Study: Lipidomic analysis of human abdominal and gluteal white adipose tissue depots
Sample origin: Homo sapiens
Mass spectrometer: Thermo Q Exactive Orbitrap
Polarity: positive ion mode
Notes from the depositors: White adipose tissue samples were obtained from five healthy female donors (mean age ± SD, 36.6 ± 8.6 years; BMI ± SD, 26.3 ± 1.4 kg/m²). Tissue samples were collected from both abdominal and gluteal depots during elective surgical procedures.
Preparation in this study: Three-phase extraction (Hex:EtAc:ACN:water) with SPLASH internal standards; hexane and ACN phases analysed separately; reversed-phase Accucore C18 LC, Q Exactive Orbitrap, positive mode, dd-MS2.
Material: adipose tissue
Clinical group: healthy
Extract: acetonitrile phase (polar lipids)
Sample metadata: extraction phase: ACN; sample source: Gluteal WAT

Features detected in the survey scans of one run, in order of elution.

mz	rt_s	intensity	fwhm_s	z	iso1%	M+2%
460.364	96	4.9e4	51	-	-	-
400.343	96	4.8e4	19	-	-	-
280.236	96	4.5e4	46	-	-	-
398.364	96	4.0e4	19	-	-	-
346.332	99	3.9e5	13	-	-	-
293.175	99	3.2e5	11	-	-	-
265.217	99	2.8e5	13	-	-	-
384.348	99	1.9e5	13	-	-	-
312.254	99	1.9e5	13	-	-	-
319.225	99	1.6e5	48	-	-	-
294.243	99	1.3e5	24	-	-	-
298.246	99	7.9e4	51	-	-	-
287.200	99	7.3e4	27	-	-	-
311.869	99	6.6e4	126	-	-	-
428.338	99	4.3e4	29	-	-	-
369.264	99	3.9e4	35	-	-	-
357.148	101	4.3e5	19	1	17	-
616.178	101	3.5e5	13	1	40	-
353.269	101	1.7e5	32	-	-	-
346.313	101	1.5e5	11	-	-	-
477.097	101	1.4e5	19	-	-	-
425.135	101	1.2e5	21	-	-	-
398.327	101	1.2e5	48	-	-	-
648.387	101	9.9e4	19	-	-	-
499.079	101	8.4e4	19	-	-	-
442.126	101	6.8e4	13	-	-	-
415.107	101	6.3e4	13	-	-	-
487.106	101	5.3e4	11	-	-	-
261.222	101	4.0e4	38	-	-	-
269.248	104	2.6e5	19	-	-	-
493.123	104	6.6e4	21	-	-	-
660.491	104	6.6e4	11	-	-	-
291.232	104	6.6e4	29	-	-	-
378.276	104	5.3e4	24	-	-	-
311.259	107	1.4e5	46	-	-	-
616.465	107	9.3e4	11	-	-	-
323.258	107	7.0e4	59	-	-	-
432.333	107	3.6e4	37	-	-	-
280.264	109	2.2e5	13	-	-	-
542.326	109	1.7e5	13	-	-	-
572.438	109	1.2e5	11	-	-	-
576.412	109	9.1e4	11	-	-	-
486.869	109	6.4e4	121	-	-	-
468.391	112	5.9e5	13	1	22	-
512.417	112	4.3e5	13	1	28	-
504.321	112	3.6e5	13	-	-	-
296.259	112	3.5e5	11	-	-	-
460.295	112	3.0e5	11	-	-	-
592.374	112	2.9e5	11	-	-	-
314.342	112	2.7e5	11	-	-	-
556.443	112	2.5e5	13	-	-	-
336.311	112	2.4e5	13	-	-	-
320.257	112	2.0e5	16	-	-	-
372.312	112	1.3e5	40	-	-	-
453.347	112	1.3e5	13	-	-	-
305.913	112	1.2e5	145	-	-	-
528.412	112	1.1e5	11	-	-	-
532.386	112	1.0e5	13	-	-	-
374.327	112	5.1e4	24	-	-	-
420.825	112	5.1e4	102	-	-	-
404.820	112	3.5e4	27	-	-	-
319.880	112	3.5e4	29	-	-	-
371.327	115	3.8e5	13	-	-	-
548.348	115	3.5e5	13	-	-	-
420.385	115	3.0e5	11	-	-	-
255.232	115	2.5e5	24	1	19	-
415.390	115	2.1e5	13	-	-	-
318.242	115	1.8e5	13	-	-	-
281.174	115	1.6e5	11	-	-	-
500.279	115	1.0e5	13	-	-	-
518.325	115	8.5e4	19	-	-	-
369.301	115	8.4e4	11	-	-	-
425.368	115	5.7e4	16	-	-	-
424.837	115	3.8e4	24	-	-	-
446.349	115	3.6e4	48	-	-	-
362.254	115	3.4e4	16	-	-	-
273.185	117	4.8e5	11	-	-	-
484.386	117	1.4e5	13	-	-	-
440.360	117	1.2e5	16	-	-	-
444.333	117	8.8e4	22	-	-	-
370.296	120	1.9e5	11	-	-	-
430.854	120	7.6e4	126	-	-	-
333.241	120	6.4e4	37	-	-	-
307.857	120	3.9e4	35	-	-	-
396.333	123	1.5e5	13	-	-	-
305.247	123	4.8e4	67	-	-	-
296.231	123	4.1e4	13	-	-	-
369.126	125	5.2e5	14	1	21	-
414.184	125	3.5e5	14	-	-	-
468.310	125	1.8e5	14	1	32	-
352.307	125	1.2e5	14	-	-	-
370.332	125	1.1e5	43	-	-	-
335.280	125	8.0e4	19	-	-	-
688.523	125	5.3e4	19	-	-	-
474.380	125	4.1e4	78	-	-	-
366.322	125	3.8e4	16	-	-	-
579.930	125	3.8e4	30	-	-	-
308.280	128	3.0e5	13	-	-	-
766.533	128	1.4e5	11	-	-	-
491.113	128	1.0e5	27	-	-	-
316.322	128	9.6e4	16	-	-	-
513.096	128	6.2e4	22	-	-	-
507.139	128	5.5e4	22	-	-	-
291.254	131	4.6e5	13	1	17	-
722.507	131	3.8e5	11	1	39	-
305.269	131	3.7e5	13	1	18	-
288.254	131	3.2e5	13	-	-	-
322.296	131	2.3e5	13	-	-	-
568.341	131	1.6e5	13	-	-	-
396.275	131	1.5e5	19	-	-	-
439.151	131	9.9e4	27	-	-	-
372.167	131	7.1e4	24	-	-	-
668.469	131	5.9e4	22	2	69	-
456.142	131	5.2e4	24	-	-	-
429.123	131	4.3e4	14	-	-	-
783.407	134	4.8e5	16	-	-	-
806.481	134	2.0e5	16	-	-	-
896.596	134	1.2e5	11	-	-	-
356.244	134	8.9e4	13	-	-	-
624.443	134	8.4e4	32	2	81	-
339.254	134	8.0e4	19	-	-	-
646.455	134	5.6e4	59	2	106	-
354.337	134	4.0e4	16	-	-	-
602.429	136	1.1e5	48	2	63	-
498.401	136	8.0e4	46	-	-	-
345.264	136	3.7e4	27	-	-	-
852.570	139	2.5e5	11	-	-	-
580.417	139	1.6e5	29	2	62	-
526.294	139	1.2e5	11	-	-	-
363.251	139	1.0e5	16	-	-	-
314.306	139	5.3e4	27	-	-	-
295.884	139	3.9e4	32	-	-	-
762.455	142	4.9e5	11	1	46	-
808.543	142	3.8e5	11	-	-	-
767.411	142	3.7e5	11	1	47	-
790.487	142	2.1e5	16	-	-	-
329.160	142	1.7e5	8	-	-	-
558.403	142	1.5e5	37	2	73	-
298.275	142	9.5e4	29	-	-	-
320.257	142	6.3e4	19	-	-	-
279.094	142	4.0e4	56	-	-	-
315.254	142	3.8e4	61	-	-	-
289.274	142	3.2e4	24	-	-	-
728.450	144	4.6e5	8	-	-	-
764.517	144	4.1e5	13	-	-	-
507.371	144	2.1e5	13	-	-	-
536.391	144	1.5e5	37	2	60	-
372.348	144	1.5e5	11	-	-	-
410.348	144	1.2e5	11	-	-	-
272.945	144	4.2e4	59	-	-	-
732.548	147	5.4e5	13	1	40	-
424.364	147	4.7e5	13	-	-	-
485.358	147	2.5e5	11	-	-	-
287.222	147	1.9e5	11	-	-	-
325.274	147	1.0e5	38	-	-	-
400.343	147	7.9e4	35	-	-	-
337.274	147	7.1e4	59	-	-	-
323.222	147	5.0e4	21	-	-	-
281.296	150	5.3e5	11	-	-	-
720.491	150	3.6e5	11	1	44	-
463.344	150	2.8e5	11	2	49	-
548.335	150	2.6e5	8	-	-	-
542.323	150	1.4e5	13	-	-	-
282.280	150	1.4e5	13	-	-	-
570.357	150	6.3e4	16	-	-	-
380.338	152	3.7e5	16	1	22	-
441.333	152	2.6e5	11	2	64	-
324.290	152	1.5e5	13	-	-	-
486.380	152	1.4e5	13	-	-	-
864.627	152	1.4e5	19	-	-	-
293.248	152	1.1e5	13	-	-	-
505.128	152	5.1e4	19	-	-	-
427.265	152	4.2e4	19	-	-	-
904.622	152	3.9e4	35	-	-	-
397.296	155	3.4e5	13	-	-	-
820.601	155	2.8e5	13	1	41	-
676.464	155	2.3e5	11	-	-	-
419.317	155	2.1e5	11	2	45	-
415.246	155	2.0e5	11	-	-	-
442.353	155	2.0e5	13	-	-	-
412.379	155	2.0e5	11	-	-	-
329.280	155	1.7e5	11	-	-	-
353.269	155	1.3e5	21	-	-	-
443.292	155	1.1e5	21	-	-	-
339.290	155	1.0e5	48	-	-	-
776.574	158	5.7e5	11	1	43	-
482.325	158	5.5e5	11	-	-	-
735.420	158	4.3e5	13	1	46	-
336.311	158	3.4e5	19	1	18	-
438.322	158	3.0e5	13	-	-	-
319.285	158	2.9e5	19	1	23	-
528.310	158	6.2e4	13	-	-	-
730.465	160	5.3e5	13	-	-	-
514.378	160	1.7e5	51	2	59	-
334.311	160	1.5e5	11	-	-	-
316.285	160	1.4e5	11	-	-	-
374.304	160	1.2e5	8	-	-	-
604.443	160	8.3e4	13	-	-	-
311.930	160	4.1e4	27	-	-	-
375.251	163	3.4e5	13	-	-	-
